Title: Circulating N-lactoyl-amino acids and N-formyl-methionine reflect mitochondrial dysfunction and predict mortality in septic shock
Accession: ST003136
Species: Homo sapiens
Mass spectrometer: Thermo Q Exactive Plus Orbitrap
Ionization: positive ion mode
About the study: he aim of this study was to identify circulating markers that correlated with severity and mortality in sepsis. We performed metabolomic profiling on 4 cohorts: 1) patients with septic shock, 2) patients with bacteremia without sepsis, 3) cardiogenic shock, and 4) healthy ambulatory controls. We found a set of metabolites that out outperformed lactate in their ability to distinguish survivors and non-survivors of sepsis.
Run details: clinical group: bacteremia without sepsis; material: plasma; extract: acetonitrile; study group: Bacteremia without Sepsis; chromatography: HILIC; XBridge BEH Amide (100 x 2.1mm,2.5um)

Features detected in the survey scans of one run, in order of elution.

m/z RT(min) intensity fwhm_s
135.080 5.34 5.9e4 17
277.062 5.34 5.4e4 5
469.245 5.34 4.3e4 6
214.090 5.34 4.1e4 11
111.092 5.34 3.9e4 7
88.022 5.34 3.5e4 8
245.107 5.36 7.4e5 5
268.052 5.36 5.9e5 4
194.118 5.36 5.8e5 65
143.082 5.36 4.5e5 6
375.098 5.36 4.5e5 5
159.076 5.36 4.1e5 5
559.046 5.36 3.3e5 5
131.082 5.36 3.1e5 5
230.186 5.36 2.6e5 7
446.136 5.36 2.4e5 4
175.144 5.36 1.5e5 5
218.043 5.36 1.5e5 4
160.097 5.36 1.3e5 6
224.043 5.36 1.3e5 4
402.098 5.36 1.2e5 5
227.045 5.36 1.0e5 4
331.061 5.36 7.3e4 5
162.112 5.36 6.0e4 13
630.965 5.38 5.6e5 6
668.921 5.38 4.5e5 5
137.942 5.38 2.5e5 16
78.956 5.38 2.0e5 6
670.918 5.38 1.5e5 5
304.061 5.38 1.2e5 6
283.063 5.40 7.3e5 5
376.788 5.40 4.4e5 5
176.865 5.40 3.5e5 19
316.785 5.40 2.8e5 5
162.899 5.40 2.1e5 6
378.785 5.40 1.6e5 5
244.947 5.40 1.3e5 6
274.910 5.42 4.8e5 10
120.966 5.42 4.2e5 8
256.982 5.42 4.1e5 6
169.961 5.42 2.9e5 8
232.074 5.42 1.7e5 13
267.111 5.42 1.3e5 19
281.090 5.42 7.1e4 7
630.782 5.44 7.5e5 16
112.896 5.44 5.9e5 19
136.923 5.44 4.5e5 15
376.806 5.44 4.0e5 20
136.950 5.44 3.7e5 9
416.895 5.44 3.6e5 8
336.853 5.44 3.0e5 19
706.694 5.44 2.9e5 15
263.002 5.44 2.7e5 7
356.855 5.44 2.7e5 10
514.832 5.44 2.3e5 12
166.951 5.44 2.1e5 12
136.917 5.44 2.1e5 13
430.794 5.44 2.0e5 19
534.805 5.44 2.0e5 17
114.893 5.44 2.0e5 13
612.850 5.44 1.9e5 9
756.680 5.44 1.7e5 13
454.832 5.44 1.5e5 8
626.749 5.44 1.2e5 15
670.716 5.44 1.2e5 6
338.851 5.44 1.0e5 12
672.716 5.44 1.0e5 6
275.856 5.44 9.3e4 5
716.748 5.46 8.1e5 6
220.902 5.46 6.5e5 15
376.825 5.46 5.2e5 15
804.671 5.46 5.1e5 14
736.715 5.46 4.8e5 7
432.851 5.46 4.8e5 15
637.740 5.46 3.6e5 6
474.803 5.46 3.6e5 14
670.735 5.46 3.5e5 8
902.648 5.46 3.3e5 6
220.941 5.46 3.0e5 8
610.717 5.46 2.9e5 6
140.942 5.46 2.6e5 15
176.864 5.46 2.4e5 15
572.761 5.46 2.4e5 17
514.872 5.46 2.2e5 13
639.737 5.46 2.2e5 7
738.707 5.46 2.2e5 5
612.809 5.46 2.1e5 10
434.849 5.46 2.1e5 10
722.726 5.46 1.6e5 14
552.809 5.46 1.4e5 7
748.763 5.46 1.2e5 10
276.908 5.46 1.1e5 6
351.100 5.46 1.1e5 8
456.830 5.46 1.1e5 3
94.926 5.46 1.0e5 7
138.883 5.46 1.0e5 13
728.801 5.48 8.5e5 6
194.905 5.48 7.2e5 17
512.874 5.48 7.0e5 8
920.756 5.48 6.9e5 8
388.860 5.48 6.8e5 15
715.749 5.48 6.6e5 6
618.771 5.48 5.7e5 6
814.724 5.48 5.2e5 7
737.713 5.48 5.1e5 6
826.777 5.48 4.9e5 6
617.771 5.48 4.8e5 7
294.880 5.48 4.8e5 16
121.923 5.48 4.7e5 19
610.851 5.48 4.7e5 7
608.718 5.48 4.5e5 16
686.728 5.48 4.5e5 6
695.782 5.48 4.5e5 6
687.726 5.48 4.3e5 7
835.687 5.48 4.3e5 7
866.709 5.48 4.0e5 7
813.726 5.48 3.9e5 8
834.690 5.48 3.9e5 7
632.782 5.48 3.8e5 16
784.704 5.48 3.5e5 6
785.703 5.48 3.5e5 12
638.737 5.48 3.3e5 13
670.757 5.48 3.3e5 9
964.678 5.48 3.2e5 8
883.680 5.48 3.2e5 6
768.735 5.48 3.2e5 8
589.749 5.48 3.1e5 6
765.239 5.48 3.1e5 6
646.792 5.48 3.1e5 7
786.702 5.48 3.0e5 10
717.248 5.48 2.9e5 6
176.882 5.48 2.8e5 17
588.751 5.48 2.8e5 7
924.752 5.48 2.6e5 9
109.917 5.48 2.5e5 17
766.239 5.48 2.5e5 5
79.990 5.48 2.5e5 17
416.855 5.48 2.4e5 10
619.765 5.48 2.4e5 12
854.658 5.48 2.2e5 6
308.850 5.48 2.2e5 10
83.222 5.48 2.2e5 14
952.636 5.48 2.1e5 12
793.759 5.48 2.1e5 8
315.879 5.48 2.0e5 10
668.259 5.48 2.0e5 7
933.663 5.48 2.0e5 8
708.828 5.48 1.9e5 9
632.802 5.48 1.9e5 13
124.923 5.48 1.7e5 15
815.225 5.48 1.7e5 7
650.786 5.48 1.7e5 12
80.532 5.48 1.6e5 9
79.925 5.48 1.2e5 15
121.916 5.48 1.2e5 14
476.782 5.48 1.1e5 6
137.818 5.48 1.1e5 10
696.781 5.49 4.3e5 6
833.694 5.49 3.7e5 3
735.716 5.49 3.5e5 9
572.780 5.49 3.3e5 12
912.702 5.49 2.8e5 6
236.903 5.49 2.6e5 16
390.858 5.49 2.4e5 14
624.749 5.49 2.2e5 16
882.681 5.49 1.9e5 5
744.769 5.49 1.3e5 5
619.271 5.49 1.2e5 9
132.066 5.51 7.9e5 6
234.933 5.51 4.2e5 14
138.933 5.51 3.3e5 16
176.886 5.51 2.3e5 17
745.768 5.51 1.9e5 9
222.900 5.51 1.8e5 14
234.795 5.51 1.6e5 14
333.096 5.51 1.5e5 12
490.834 5.51 1.4e5 13
588.810 5.51 1.0e5 15
557.874 5.53 8.1e5 6
655.852 5.53 7.8e5 6
502.843 5.53 7.2e5 6
698.796 5.53 6.9e5 5
459.897 5.53 6.6e5 5
363.918 5.53 6.5e5 6
77.927 5.53 6.5e5 15
854.815 5.53 6.0e5 5
366.911 5.53 6.0e5 6
758.839 5.53 5.7e5 6
136.888 5.53 5.3e5 8
136.932 5.53 5.1e5 15
796.773 5.53 5.0e5 6
324.918 5.53 4.9e5 6
265.942 5.53 4.8e5 5
562.863 5.53 4.8e5 5
368.926 5.53 4.8e5 5
393.957 5.53 4.7e5 3
894.751 5.53 4.5e5 5
406.863 5.53 4.4e5 6
207.977 5.53 4.4e5 6
306.889 5.53 4.4e5 5
518.874 5.53 4.0e5 6
687.888 5.53 4.0e5 3
657.852 5.53 3.9e5 5
564.881 5.53 3.8e5 6
559.872 5.53 3.6e5 3
798.770 5.53 3.5e5 5
332.921 5.53 3.4e5 12
420.897 5.53 3.4e5 6
662.861 5.53 3.3e5 6
732.765 5.53 3.1e5 6
319.910 5.53 3.1e5 6
600.820 5.53 3.1e5 5
700.797 5.53 3.0e5 3
464.887 5.53 3.0e5 5
172.973 5.53 2.9e5 5
363.928 5.53 2.8e5 6
265.950 5.53 2.7e5 5
504.841 5.53 2.6e5 6
92.062 5.53 2.4e5 6
683.775 5.53 2.2e5 5
84.911 5.53 2.1e5 17
564.861 5.53 1.9e5 5
235.040 5.53 1.8e5 9
362.855 5.53 1.8e5 5
348.957 5.53 1.7e5 5
781.751 5.53 1.7e5 5
633.789 5.53 1.7e5 6
504.822 5.53 1.7e5 6
682.778 5.53 1.6e5 5
176.954 5.53 1.3e5 17
234.891 5.53 9.2e4 8
692.898 5.55 7.5e5 5
178.880 5.55 5.6e5 19
136.922 5.55 4.4e5 9
136.930 5.55 3.4e5 14
293.885 5.55 2.1e5 16
662.816 5.55 1.9e5 6
406.845 5.55 1.9e5 5
634.782 5.55 1.9e5 13
534.824 5.55 1.6e5 14
239.917 5.55 1.3e5 13
123.920 5.55 1.1e5 9
278.848 5.55 9.3e4 17
536.784 5.55 8.9e4 12
209.987 5.57 5.7e5 5
213.006 5.57 5.6e5 5
136.993 5.57 5.3e5 15
172.031 5.57 5.2e5 5
403.942 5.57 4.7e5 5
175.050 5.57 4.0e5 5
406.961 5.57 3.9e5 5
343.981 5.57 3.3e5 6
136.959 5.57 3.2e5 14
152.022 5.57 3.0e5 6
307.964 5.57 2.8e5 5
180.878 5.57 1.5e5 16
136.965 5.57 1.4e5 12
516.831 5.57 1.0e5 12
94.960 5.57 7.0e4 19
246.004 5.59 5.7e5 5
98.926 5.59 1.9e5 20
334.815 5.59 1.0e5 17
276.850 5.61 6.6e5 19
332.817 5.61 5.8e5 19
532.806 5.61 5.8e5 17
668.736 5.61 5.7e5 15
570.762 5.61 4.9e5 17
474.784 5.61 4.8e5 17
428.795 5.61 4.7e5 19
766.713 5.61 4.2e5 5
526.772 5.61 2.3e5 17
768.694 5.61 2.1e5 6
609.716 5.61 1.6e5 13
74.096 5.61 1.2e5 9
339.138 5.63 8.1e5 5
76.076 5.63 7.5e5 8
505.054 5.63 4.5e5 5
80.049 5.63 3.6e5 47
345.058 5.63 3.4e5 5
632.759 5.63 3.3e5 8
670.717 5.63 2.5e5 7
476.763 5.63 2.2e5 8
116.030 5.63 2.1e5 6
510.741 5.63 2.0e5 9
118.061 5.63 2.0e5 5
528.771 5.63 2.0e5 14
434.830 5.63 1.9e5 6
330.082 5.63 1.6e5 5
634.761 5.63 1.5e5 19
512.738 5.63 1.3e5 7
210.122 5.65 6.6e5 6
171.160 5.65 4.0e5 5
276.928 5.65 3.9e5 5
672.697 5.65 1.7e5 6
534.786 5.65 1.5e5 19
398.020 5.65 1.5e5 5
574.740 5.65 1.3e5 6
94.934 5.65 9.8e4 6
276.832 5.67 7.9e5 7
376.788 5.67 6.3e5 6
341.331 5.67 5.5e5 5
412.764 5.67 4.5e5 8
474.764 5.67 4.2e5 9
293.954 5.67 3.8e5 5
197.975 5.67 3.3e5 5
172.166 5.67 3.2e5 6
476.744 5.67 2.5e5 5
370.754 5.67 2.3e5 5
201.066 5.67 2.2e5 7
414.762 5.67 2.0e5 20
391.284 5.67 1.3e5 9
355.012 5.69 6.7e5 6
102.055 5.69 6.6e5 6
316.785 5.69 4.4e5 6
74.060 5.69 3.6e5 6
234.840 5.69 3.4e5 6
414.744 5.69 3.3e5 6
233.933 5.69 2.7e5 5
378.786 5.69 2.4e5 5
170.093 5.69 2.3e5 10
163.110 5.69 1.7e5 5
338.832 5.69 1.4e5 8
574.720 5.69 1.3e5 6
86.060 5.71 7.4e4 5
274.910 5.73 8.4e5 4
318.918 5.73 5.3e5 4
414.897 5.73 4.7e5 5
266.097 5.75 8.4e5 8
78.046 5.75 7.9e5 6
299.983 5.75 7.5e5 5
660.906 5.75 6.3e5 5
76.039 5.75 5.6e5 6
652.920 5.75 5.5e5 7
734.922 5.75 4.7e5 8
328.035 5.75 4.6e5 8
742.911 5.75 4.3e5 6
532.961 5.75 3.4e5 8
455.134 5.75 3.3e5 5
406.968 5.75 3.0e5 5
614.028 5.77 8.3e5 5
241.999 5.77 8.1e5 5
628.959 5.77 8.0e5 10
751.963 5.77 5.8e5 10
694.025 5.77 4.4e5 5
134.019 5.77 3.8e5 6
553.980 5.77 3.8e5 5
357.157 5.77 3.3e5 11
927.949 5.77 2.4e5 14
439.160 5.77 2.2e5 8
696.031 5.78 8.0e5 5
792.964 5.78 7.2e5 7
612.022 5.78 6.3e5 7
874.967 5.78 4.8e5 8
637.989 5.78 4.7e5 5
860.036 5.78 4.1e5 5
778.034 5.78 3.9e5 7
833.966 5.78 3.6e5 11
635.982 5.78 2.9e5 5
862.987 5.78 2.7e5 6
575.495 5.78 2.4e5 8
336.986 5.80 8.5e5 31
104.987 5.80 7.3e5 9
616.978 5.80 7.3e5 9
657.980 5.80 7.2e5 7
722.942 5.80 6.8e5 6
826.482 5.80 6.3e5 13
84.555 5.80 5.8e5 6
500.992 5.80 5.4e5 21
535.497 5.80 4.6e5 6
576.499 5.80 4.4e5 6
301.035 5.80 4.0e5 13
816.925 5.80 3.9e5 9
681.941 5.80 3.9e5 13
964.958 5.80 3.6e5 10
556.008 5.80 3.4e5 11
481.930 5.80 3.3e5 6
547.478 5.80 3.2e5 5
616.497 5.80 2.5e5 7
745.623 5.80 2.5e5 31
555.945 5.80 1.9e5 7
763.021 5.82 8.1e5 11
128.948 5.82 8.0e5 14
978.003 5.82 7.5e5 10
418.989 5.82 7.4e5 30
698.981 5.82 7.2e5 7
172.980 5.82 7.2e5 31
855.502 5.82 7.1e5 11
269.027 5.82 6.0e5 14
104.985 5.82 5.9e5 9
268.966 5.82 5.5e5 8
821.985 5.82 5.3e5 8
845.947 5.82 5.1e5 7
884.021 5.82 5.0e5 5
514.968 5.82 4.8e5 14
739.983 5.82 4.2e5 14
804.944 5.82 4.1e5 13
780.984 5.82 3.9e5 6
761.518 5.82 3.8e5 13
576.478 5.82 3.4e5 9
968.952 5.82 2.9e5 7
